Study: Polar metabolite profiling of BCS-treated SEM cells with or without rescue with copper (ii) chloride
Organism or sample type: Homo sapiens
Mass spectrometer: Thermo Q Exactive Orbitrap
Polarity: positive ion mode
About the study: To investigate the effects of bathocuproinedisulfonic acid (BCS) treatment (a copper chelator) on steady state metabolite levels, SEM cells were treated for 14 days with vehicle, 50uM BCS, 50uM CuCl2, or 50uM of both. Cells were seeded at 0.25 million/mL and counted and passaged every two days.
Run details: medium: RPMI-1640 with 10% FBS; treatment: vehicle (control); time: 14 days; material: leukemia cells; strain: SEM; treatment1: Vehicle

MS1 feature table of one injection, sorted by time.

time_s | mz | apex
871 | 386.205 | 9.3e4
871 | 286.248 | 5.9e4
871 | 237.081 | 5.6e4
873 | 175.127 | 5.1e5
873 | 70.065 | 2.9e5
873 | 219.083 | 2.9e5
873 | 175.109 | 2.4e5
873 | 518.256 | 1.0e5
873 | 263.104 | 9.8e4
873 | 621.314 | 8.4e4
873 | 135.080 | 5.8e4
874 | 167.104 | 3.1e5
874 | 218.186 | 2.1e5
874 | 367.092 | 1.4e5
874 | 621.439 | 1.1e5
874 | 621.564 | 9.0e4
874 | 159.113 | 8.4e4
874 | 712.501 | 7.2e4
874 | 213.075 | 7.1e4
874 | 457.302 | 6.7e4
874 | 261.242 | 6.6e4
874 | 302.243 | 6.6e4
874 | 186.124 | 6.4e4
874 | 175.134 | 6.2e4
874 | 159.096 | 6.1e4
874 | 139.123 | 6.1e4
874 | 709.642 | 5.9e4
874 | 175.097 | 5.7e4
876 | 207.109 | 3.4e5
876 | 185.136 | 2.3e5
876 | 122.084 | 7.8e4
876 | 391.051 | 7.3e4
876 | 179.128 | 6.9e4
876 | 177.119 | 6.5e4
877 | 157.108 | 9.2e4
877 | 610.179 | 7.0e4
879 | 185.120 | 1.9e5
879 | 428.035 | 9.0e4
879 | 304.899 | 8.1e4
879 | 175.104 | 7.5e4
880 | 712.215 | 1.1e5
880 | 185.139 | 7.1e4
880 | 87.104 | 6.4e4
880 | 221.138 | 5.5e4
882 | 993.499 | 7.2e4
886 | 136.105 | 6.7e4
888 | 113.060 | 6.0e4
888 | 684.196 | 5.5e4
889 | 396.914 | 1.2e5
889 | 621.314 | 6.7e4
891 | 142.948 | 6.5e4
892 | 171.102 | 6.5e4
898 | 189.135 | 3.3e5
902 | 382.875 | 7.2e4
905 | 322.909 | 9.3e4
908 | 621.565 | 7.4e4
908 | 830.586 | 5.7e4
909 | 122.006 | 5.8e4
911 | 223.096 | 6.8e4
914 | 709.643 | 5.8e4
918 | 113.071 | 1.6e5
918 | 400.886 | 9.7e4
918 | 828.252 | 9.5e4
921 | 171.102 | 7.4e4
921 | 278.902 | 7.2e4
923 | 621.314 | 8.6e4
931 | 200.128 | 7.0e4
932 | 316.176 | 1.4e5
932 | 400.242 | 7.9e4
932 | 828.086 | 7.5e4
941 | 214.180 | 8.7e4
941 | 162.076 | 6.3e4
941 | 714.639 | 5.8e4
941 | 106.086 | 5.5e4
943 | 254.175 | 6.0e4
943 | 90.055 | 5.8e4
944 | 230.175 | 5.8e4
947 | 154.086 | 7.4e4
947 | 365.205 | 5.7e4
949 | 621.565 | 5.6e4
952 | 712.357 | 9.8e4
952 | 238.089 | 5.8e4
955 | 96.957 | 6.7e4
958 | 168.138 | 1.6e5
958 | 436.340 | 7.2e4
960 | 149.060 | 2.6e5
960 | 214.099 | 6.8e4
960 | 197.154 | 6.0e4
961 | 712.071 | 8.6e4
961 | 158.118 | 6.2e4
966 | 315.174 | 5.1e5
966 | 152.047 | 5.1e5
966 | 214.091 | 3.9e5
966 | 112.087 | 1.3e5
966 | 241.154 | 1.1e5
966 | 284.196 | 7.0e4
966 | 203.062 | 6.8e4
966 | 173.136 | 6.2e4
966 | 212.084 | 5.9e4
967 | 250.051 | 1.4e5
